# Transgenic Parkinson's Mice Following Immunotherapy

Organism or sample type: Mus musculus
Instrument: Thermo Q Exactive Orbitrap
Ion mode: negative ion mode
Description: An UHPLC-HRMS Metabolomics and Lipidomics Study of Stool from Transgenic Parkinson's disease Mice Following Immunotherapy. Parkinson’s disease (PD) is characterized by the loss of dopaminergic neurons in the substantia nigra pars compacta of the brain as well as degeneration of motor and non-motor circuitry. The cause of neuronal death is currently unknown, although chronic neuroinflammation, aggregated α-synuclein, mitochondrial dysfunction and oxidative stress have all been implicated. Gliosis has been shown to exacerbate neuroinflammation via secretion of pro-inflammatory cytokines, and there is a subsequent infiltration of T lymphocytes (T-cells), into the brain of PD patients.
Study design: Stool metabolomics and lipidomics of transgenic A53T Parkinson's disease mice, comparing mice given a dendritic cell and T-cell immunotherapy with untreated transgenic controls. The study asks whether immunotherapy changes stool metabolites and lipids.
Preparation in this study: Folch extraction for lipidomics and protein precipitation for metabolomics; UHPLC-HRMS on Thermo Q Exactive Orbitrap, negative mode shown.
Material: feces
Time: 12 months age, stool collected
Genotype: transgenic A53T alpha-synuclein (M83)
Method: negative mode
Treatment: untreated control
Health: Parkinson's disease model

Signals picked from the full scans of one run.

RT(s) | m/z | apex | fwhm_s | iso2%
329 | 212.882 | 1.4e4 | 18 | -
329 | 1346.717 | 1.3e4 | 118 | -
330 | 248.908 | 1.3e4 | 3 | -
331 | 248.917 | 3.0e4 | 7 | -
331 | 385.012 | 2.7e4 | 7 | -
331 | 384.851 | 2.3e4 | 5 | -
331 | 520.778 | 1.4e4 | 6 | -
331 | 248.974 | 6.8e4 | 6 | -
331 | 249.000 | 3.5e4 | 7 | -
332 | 385.024 | 1.4e4 | 6 | -
333 | 327.894 | 1.3e4 | 36 | -
333 | 226.993 | 1.3e4 | 106 | -
333 | 212.902 | 1.4e4 | 6 | -
334 | 1352.732 | 1.4e4 | 5 | -
335 | 536.387 | 5.2e4 | 8 | -
335 | 792.800 | 1.6e4 | 5 | -
335 | 384.915 | 5.5e4 | 77 | -
335 | 1602.694 | 1.9e4 | 91 | -
336 | 900.823 | 1.5e4 | 14 | -
336 | 520.834 | 1.3e4 | 14 | -
336 | 602.849 | 1.3e4 | 17 | -
336 | 383.190 | 2.4e4 | 6 | -
336 | 248.935 | 2.3e4 | 7 | -
336 | 596.380 | 1.9e4 | 5 | -
336 | 384.887 | 1.8e4 | 6 | -
336 | 1089.750 | 1.5e4 | 9 | -
337 | 521.021 | 1.8e4 | 4 | -
337 | 249.016 | 1.5e4 | 6 | -
337 | 496.175 | 3.8e4 | 6 | -
337 | 283.264 | 3.6e4 | 6 | -
337 | 428.187 | 1.7e4 | 7 | -
337 | 632.150 | 1.6e4 | 6 | -
337 | 620.835 | 1.3e4 | 10 | -
337 | 248.914 | 1.6e4 | 3 | -
338 | 932.776 | 1.3e4 | 14 | -
338 | 521.032 | 1.8e4 | 2 | -
338 | 520.974 | 1.5e4 | 48 | -
339 | 248.994 | 3.3e4 | 9 | -
339 | 248.929 | 2.7e4 | 6 | -
339 | 650.811 | 1.4e4 | 4 | -
339 | 248.990 | 2.1e4 | 2 | -
339 | 387.942 | 1.2e4 | 82 | -
340 | 248.923 | 3.4e4 | 10 | -
340 | 384.998 | 2.0e4 | 5 | -
340 | 521.008 | 1.4e4 | 5 | -
341 | 990.806 | 3.1e4 | 279 | -
341 | 656.811 | 1.3e4 | 67 | -
342 | 384.859 | 2.9e4 | 7 | -
342 | 248.909 | 1.6e4 | 6 | -
343 | 619.422 | 4.8e4 | 5 | -
343 | 212.882 | 1.6e4 | 14 | -
343 | 1196.771 | 1.3e4 | 25 | -
344 | 463.895 | 1.4e4 | 24 | -
344 | 248.999 | 4.6e4 | 13 | -
344 | 385.012 | 3.5e4 | 6 | -
344 | 521.030 | 2.3e4 | 4 | -
344 | 227.013 | 1.4e4 | 7 | -
344 | 462.913 | 1.3e4 | 20 | -
345 | 586.903 | 1.4e4 | 57 | -
346 | 462.875 | 1.3e4 | 23 | -
347 | 248.989 | 2.1e4 | 11 | -
347 | 384.990 | 1.7e4 | 11 | -
347 | 520.834 | 1.4e4 | 5 | -
347 | 521.041 | 1.5e4 | 3 | -
347 | 384.983 | 1.4e4 | 8 | -
347 | 385.002 | 1.3e4 | 4 | -
348 | 923.506 | 2.6e4 | 6 | -
348 | 248.996 | 2.6e4 | 4 | -
348 | 226.942 | 1.3e4 | 7 | -
349 | 1388.702 | 1.3e4 | 98 | -
349 | 248.985 | 1.8e4 | 10 | -
349 | 248.908 | 1.5e4 | 2 | -
350 | 384.894 | 1.9e4 | 27 | -
350 | 520.846 | 1.5e4 | 48 | -
350 | 249.001 | 3.7e4 | 5 | -
350 | 248.914 | 2.1e4 | 3 | -
350 | 212.902 | 1.3e4 | 7 | -
352 | 248.919 | 3.9e4 | 2 | -
352 | 227.013 | 1.7e4 | 10 | -
352 | 384.871 | 1.4e4 | 4 | -
353 | 520.877 | 3.2e4 | 48 | -
353 | 637.410 | 3.2e4 | 5 | -
353 | 384.850 | 2.1e4 | 6 | -
354 | 1095.766 | 1.3e4 | 17 | -
355 | 249.005 | 3.4e4 | 3 | -
355 | 385.019 | 2.4e4 | 4 | -
355 | 248.935 | 1.5e4 | 7 | -
355 | 248.994 | 2.6e4 | 8 | -
355 | 384.999 | 1.9e4 | 9 | -
355 | 212.882 | 1.5e4 | 16 | -
355 | 650.811 | 1.5e4 | 4 | -
355 | 327.894 | 1.4e4 | 24 | -
355 | 521.010 | 1.4e4 | 9 | -
356 | 249.000 | 5.1e4 | 3 | -
356 | 248.919 | 4.9e4 | 10 | -
356 | 385.012 | 3.6e4 | 9 | -
356 | 520.783 | 2.4e4 | 6 | -
356 | 226.942 | 1.6e4 | 10 | -
356 | 602.812 | 1.5e4 | 30 | -
357 | 792.800 | 1.6e4 | 7 | -
357 | 248.913 | 1.5e4 | 3 | -
359 | 1466.719 | 3.9e4 | 199 | -
359 | 248.926 | 3.2e4 | 10 | -
359 | 384.871 | 1.9e4 | 8 | -
359 | 573.319 | 2.4e4 | 6 | -
359 | 248.985 | 1.7e4 | 11 | -
360 | 521.034 | 1.9e4 | 8 | -
360 | 385.005 | 2.0e4 | 9 | -
360 | 384.983 | 1.4e4 | 11 | -
364 | 1331.747 | 2.4e4 | 174 | -
365 | 636.042 | 1.5e4 | 58 | -
365 | 1013.811 | 1.3e4 | 11 | -
366 | 580.339 | 2.8e4 | 4 | -
366 | 537.882 | 1.3e4 | 42 | -
366 | 409.312 | 2.3e4 | 6 | -
366 | 982.776 | 1.4e4 | 57 | -
367 | 248.990 | 2.0e4 | 5 | -
367 | 918.805 | 1.6e4 | 43 | -
368 | 798.817 | 1.3e4 | 7 | -
368 | 248.935 | 1.8e4 | 12 | -
368 | 384.887 | 1.4e4 | 10 | -
368 | 661.440 | 1.3e4 | 4 | -
369 | 579.391 | 1.5e4 | 4 | -
369 | 1202.790 | 1.5e4 | 30 | -
369 | 249.004 | 2.6e4 | 14 | -
371 | 599.872 | 1.4e4 | 19 | -
371 | 463.895 | 1.3e4 | 8 | -
372 | 1124.767 | 1.3e4 | 35 | -
372 | 368.909 | 1.3e4 | 108 | -
372 | 249.000 | 3.0e4 | 3 | -
372 | 385.011 | 2.2e4 | 3 | -
372 | 248.916 | 1.9e4 | 5 | -
372 | 384.851 | 1.4e4 | 5 | -
373 | 346.177 | 2.3e4 | 4 | -
374 | 638.040 | 1.3e4 | 37 | -
375 | 671.526 | 2.8e4 | 5 | -
375 | 846.800 | 1.5e4 | 19 | -
375 | 462.875 | 1.2e4 | 12 | -
375 | 1352.735 | 1.3e4 | 25 | -
375 | 710.824 | 1.2e4 | 10 | -
376 | 792.800 | 1.9e4 | 6 | -
377 | 248.930 | 1.8e4 | 3 | -
378 | 520.877 | 3.3e4 | 6 | -
378 | 736.983 | 1.4e4 | 29 | -
378 | 865.504 | 2.3e4 | 6 | -
379 | 650.811 | 1.3e4 | 4 | -
379 | 248.990 | 2.1e4 | 7 | -
379 | 1744.683 | 1.3e4 | 11 | -
379 | 1346.717 | 1.3e4 | 3 | -
379 | 384.998 | 1.5e4 | 5 | -
379 | 945.781 | 1.4e4 | 21 | -
379 | 1013.812 | 1.3e4 | 10 | -
380 | 248.994 | 2.6e4 | 5 | -
380 | 385.004 | 2.0e4 | 5 | -
380 | 463.895 | 1.3e4 | 2 | -
381 | 1473.737 | 1.5e4 | 31 | -
382 | 249.000 | 3.8e4 | 5 | -
382 | 248.925 | 2.9e4 | 15 | -
383 | 647.055 | 1.9e4 | 49 | -
383 | 384.872 | 1.4e4 | 3 | -
383 | 792.937 | 1.3e4 | 3 | -
383 | 693.035 | 1.4e4 | 7 | -
383 | 918.806 | 1.3e4 | 5 | -
383 | 609.438 | 1.3e4 | 2 | -
384 | 631.040 | 2.6e4 | 14 | -
384 | 384.864 | 3.2e4 | 7 | -
384 | 700.031 | 2.6e4 | 31 | -
384 | 794.983 | 2.2e4 | 39 | -
384 | 749.003 | 2.2e4 | 27 | -
384 | 533.089 | 1.9e4 | 41 | -
384 | 567.052 | 1.8e4 | 61 | -
384 | 682.084 | 1.4e4 | 7 | -
384 | 653.050 | 1.4e4 | 7 | -
384 | 726.799 | 1.3e4 | 14 | -
384 | 601.077 | 4.6e4 | 44 | -
384 | 759.024 | 4.3e4 | 66 | -
384 | 698.034 | 2.2e4 | 47 | -
384 | 714.048 | 1.9e4 | 46 | -
384 | 667.002 | 1.7e4 | 48 | -
384 | 685.012 | 1.5e4 | 47 | -
384 | 716.044 | 1.5e4 | 17 | -
384 | 560.436 | 1.4e4 | 3 | -
384 | 638.040 | 1.3e4 | 10 | -
384 | 803.823 | 1.2e4 | 9 | -
385 | 706.431 | 6.5e4 | 5 | -
385 | 649.054 | 2.9e4 | 38 | -
385 | 680.086 | 2.8e4 | 29 | -
385 | 730.993 | 2.5e4 | 47 | -
385 | 765.014 | 2.1e4 | 35 | -
385 | 456.219 | 1.6e4 | 7 | -
385 | 605.071 | 1.4e4 | 13 | -
385 | 701.025 | 5.8e4 | 33 | 38
385 | 761.021 | 5.8e4 | 48 | 76
385 | 633.102 | 3.4e4 | 30 | -
385 | 633.041 | 3.1e4 | 47 | -
385 | 645.056 | 1.6e4 | 28 | -
385 | 212.882 | 1.5e4 | 20 | -
385 | 659.893 | 1.3e4 | 36 | -
386 | 713.044 | 6.7e4 | 42 | -
386 | 667.064 | 6.2e4 | 44 | 34
386 | 711.047 | 6.1e4 | 42 | -
386 | 603.075 | 3.1e4 | 36 | -
386 | 732.989 | 2.9e4 | 39 | -
386 | 747.005 | 2.7e4 | 43 | -
386 | 689.425 | 2.1e4 | 4 | -
386 | 593.087 | 1.9e4 | 32 | -
386 | 629.043 | 1.9e4 | 16 | -
386 | 796.978 | 1.8e4 | 48 | -
386 | 569.047 | 1.6e4 | 66 | -
386 | 326.187 | 1.6e4 | 276 | -
386 | 535.087 | 1.5e4 | 49 | -
386 | 605.849 | 1.4e4 | 12 | -
386 | 760.027 | 1.4e4 | 25 | -
386 | 651.051 | 2.5e4 | 40 | -
386 | 745.009 | 2.4e4 | 29 | -
386 | 734.987 | 2.4e4 | 47 | -
386 | 617.090 | 2.0e4 | 29 | -
386 | 646.126 | 1.5e4 | 5 | -
386 | 676.092 | 1.4e4 | 18 | -
386 | 779.030 | 1.3e4 | 7 | -
387 | 792.983 | 1.6e4 | 49 | -
387 | 643.059 | 1.5e4 | 19 | -
387 | 798.817 | 1.4e4 | 26 | -
387 | 715.041 | 4.1e4 | 42 | -
387 | 602.447 | 3.5e4 | 5 | -
387 | 717.039 | 1.8e4 | 50 | -
387 | 248.985 | 1.7e4 | 7 | -
387 | 384.983 | 1.5e4 | 7 | -
387 | 792.800 | 2.0e4 | 17 | -
387 | 683.076 | 1.7e4 | 39 | -
387 | 917.804 | 1.3e4 | 4 | -
388 | 355.322 | 2.5e4 | 5 | -
388 | 381.338 | 1.5e4 | 2 | -
388 | 620.835 | 1.3e4 | 45 | -
389 | 712.839 | 1.3e4 | 6 | -
389 | 1013.811 | 1.5e4 | 8 | -
389 | 1352.735 | 1.5e4 | 16 | -
390 | 248.939 | 2.5e4 | 19 | -
390 | 721.450 | 1.7e4 | 3 | -
390 | 248.932 | 1.4e4 | 5 | -
390 | 1196.771 | 1.3e4 | 12 | -
390 | 384.857 | 2.6e4 | 7 | -
390 | 715.846 | 1.4e4 | 11 | -
390 | 814.411 | 1.3e4 | 3 | -
391 | 385.015 | 2.8e4 | 4 | -
391 | 624.411 | 1.3e4 | 3 | -
391 | 720.446 | 2.8e4 | 5 | -
391 | 248.993 | 2.1e4 | 5 | -
391 | 384.826 | 1.5e4 | 5 | -
391 | 248.923 | 3.3e4 | 4 | -
391 | 384.864 | 2.6e4 | 4 | -
391 | 521.035 | 2.3e4 | 5 | -
391 | 934.785 | 1.3e4 | 9 | -
392 | 1252.729 | 1.7e4 | 13 | -
392 | 248.935 | 1.5e4 | 13 | -
392 | 808.997 | 1.4e4 | 25 | -
392 | 249.002 | 3.6e4 | 4 | -
393 | 520.877 | 3.3e4 | 10 | -
393 | 248.985 | 1.5e4 | 6 | -
393 | 803.823 | 1.4e4 | 3 | -
393 | 385.006 | 2.3e4 | 6 | -
394 | 1473.737 | 1.5e4 | 13 | -
394 | 1337.764 | 2.6e4 | 72 | -
394 | 1502.691 | 1.3e4 | 10 | -
394 | 1744.683 | 1.3e4 | 6 | -
394 | 682.083 | 1.3e4 | 7 | -
395 | 740.846 | 1.3e4 | 11 | -
396 | 384.865 | 2.2e4 | 4 | -
396 | 249.000 | 4.9e4 | 5 | -
396 | 385.012 | 4.6e4 | 14 | -
396 | 227.013 | 1.5e4 | 4 | -
396 | 368.909 | 1.4e4 | 37 | -
396 | 248.922 | 3.4e4 | 4 | -
397 | 248.913 | 1.8e4 | 2 | -
397 | 846.799 | 1.4e4 | 2 | -
397 | 384.879 | 1.3e4 | 4 | -
398 | 877.838 | 2.7e4 | 4 | -
398 | 744.075 | 1.3e4 | 4 | -
398 | 446.377 | 3.3e4 | 5 | -
399 | 521.031 | 3.5e4 | 16 | -
399 | 520.780 | 3.2e4 | 6 | -
399 | 756.880 | 2.1e4 | 13 | -
399 | 659.893 | 1.7e4 | 33 | -
399 | 589.899 | 1.4e4 | 7 | -
399 | 384.956 | 6.2e4 | 436 | -
399 | 1073.364 | 4.3e4 | 5 | -
399 | 869.402 | 2.7e4 | 5 | -
399 | 238.858 | 1.3e4 | 4 | -
399 | 533.089 | 1.2e4 | 3 | -
400 | 823.013 | 1.8e4 | 47 | -
400 | 461.844 | 1.4e4 | 8 | -
400 | 249.012 | 1.3e4 | 4 | -
400 | 642.130 | 1.3e4 | 8 | -
400 | 809.842 | 1.3e4 | 9 | -
400 | 520.857 | 3.9e4 | 38 | -
400 | 384.902 | 3.5e4 | 226 | -
400 | 520.846 | 2.0e4 | 48 | -
400 | 792.936 | 2.0e4 | 3 | -
400 | 673.862 | 1.9e4 | 28 | -
400 | 537.884 | 1.9e4 | 30 | -
400 | 1005.377 | 1.7e4 | 5 | -
400 | 693.034 | 1.4e4 | 20 | -
400 | 726.799 | 1.4e4 | 7 | -
400 | 1141.351 | 1.4e4 | 2 | -
400 | 456.219 | 1.3e4 | 5 | -
400 | 248.943 | 4.6e4 | 86 | -
400 | 779.434 | 3.9e4 | 4 | -
400 | 1209.340 | 2.6e4 | 5 | -
400 | 567.901 | 2.2e4 | 26 | -
400 | 1074.366 | 1.7e4 | 4 | -
400 | 871.185 | 1.7e4 | 2 | -
400 | 298.957 | 1.6e4 | 130 | -
400 | 656.811 | 1.6e4 | 24 | -
400 | 538.882 | 1.5e4 | 16 | -
400 | 724.070 | 1.5e4 | 30 | -
400 | 931.373 | 1.4e4 | 3 | -
400 | 1067.347 | 1.4e4 | 3 | -
401 | 248.926 | 3.7e4 | 5 | -
401 | 623.452 | 3.6e4 | 5 | -
401 | 248.994 | 3.2e4 | 5 | -
401 | 656.839 | 2.3e4 | 70 | -
401 | 792.785 | 1.9e4 | 47 | -
401 | 312.173 | 1.7e4 | 158 | -
401 | 358.109 | 1.3e4 | 23 | -
401 | 286.027 | 1.3e4 | 6 | -
401 | 803.197 | 1.3e4 | 4 | -
401 | 435.893 | 1.2e4 | 9 | -
401 | 574.452 | 4.9e4 | 6 | -
401 | 520.877 | 4.3e4 | 26 | -
401 | 776.886 | 2.7e4 | 25 | -
401 | 384.826 | 1.8e4 | 7 | -
401 | 384.872 | 1.7e4 | 4 | -
401 | 677.835 | 1.5e4 | 8 | -
401 | 607.102 | 1.5e4 | 19 | -
401 | 795.867 | 1.4e4 | 6 | -
402 | 777.033 | 3.1e4 | 57 | -
402 | 838.850 | 2.5e4 | 8 | -
402 | 771.043 | 1.4e4 | 34 | -
402 | 676.092 | 1.3e4 | 18 | -
402 | 520.800 | 3.7e4 | 6 | -
402 | 413.327 | 2.0e4 | 5 | -
402 | 212.882 | 1.6e4 | 9 | -
402 | 712.839 | 1.2e4 | 6 | -
402 | 605.848 | 1.6e4 | 8 | -
402 | 466.836 | 1.4e4 | 21 | -
403 | 1202.791 | 1.4e4 | 50 | -
403 | 803.822 | 1.4e4 | 8 | -
403 | 790.055 | 1.3e4 | 6 | -
403 | 384.976 | 2.5e4 | 83 | -
403 | 520.974 | 2.3e4 | 33 | -
403 | 792.937 | 1.7e4 | 3 | -
403 | 212.921 | 1.3e4 | 3 | -
404 | 248.918 | 4.5e4 | 9 | -
404 | 384.853 | 3.3e4 | 11 | -
404 | 1216.761 | 2.7e4 | 44 | -
404 | 557.457 | 2.4e4 | 27 | -
404 | 376.068 | 1.8e4 | 61 | -
404 | 711.108 | 1.2e4 | 4 | -
405 | 1366.714 | 2.2e4 | 27 | -
405 | 212.920 | 1.3e4 | 10 | -
405 | 479.926 | 1.3e4 | 2 | -
406 | 1224.720 | 1.7e4 | 25 | -
406 | 614.899 | 1.7e4 | 28 | -
406 | 604.871 | 1.3e4 | 19 | -
407 | 735.845 | 2.0e4 | 18 | -
407 | 520.780 | 2.0e4 | 3 | -
407 | 1013.812 | 1.3e4 | 7 | -
407 | 249.002 | 6.2e4 | 6 | -
407 | 384.864 | 2.4e4 | 6 | -
407 | 227.014 | 2.2e4 | 7 | -
407 | 1502.689 | 1.6e4 | 10 | -
407 | 851.821 | 1.4e4 | 16 | -
408 | 796.535 | 3.3e4 | 6 | -
408 | 692.855 | 1.4e4 | 7 | -
409 | 1132.797 | 1.7e4 | 52 | -
409 | 269.212 | 1.3e4 | 4 | -
409 | 505.011 | 1.4e4 | 10 | -
410 | 248.997 | 2.7e4 | 4 | -
410 | 385.005 | 2.2e4 | 4 | -
410 | 521.020 | 1.6e4 | 3 | -
410 | 502.965 | 1.3e4 | 5 | -
411 | 589.899 | 1.2e4 | 7 | -
412 | 936.794 | 1.6e4 | 23 | -
412 | 248.973 | 6.0e4 | 4 | -
412 | 249.002 | 4.1e4 | 3 | -
412 | 385.017 | 2.9e4 | 4 | -
412 | 521.039 | 2.3e4 | 3 | -
412 | 1602.694 | 2.0e4 | 26 | -
412 | 248.935 | 1.9e4 | 30 | -
413 | 1066.816 | 2.4e4 | 76 | -
413 | 369.338 | 1.6e4 | 4 | -
413 | 1472.734 | 5.4e4 | 82 | -
413 | 538.882 | 1.4e4 | 8 | -
414 | 616.462 | 5.5e4 | 5 | -
414 | 248.985 | 1.7e4 | 4 | -
414 | 248.920 | 5.5e4 | 3 | -
414 | 384.858 | 4.3e4 | 3 | -
414 | 520.786 | 2.9e4 | 2 | -
414 | 521.020 | 2.3e4 | 14 | -
414 | 226.943 | 1.8e4 | 16 | -
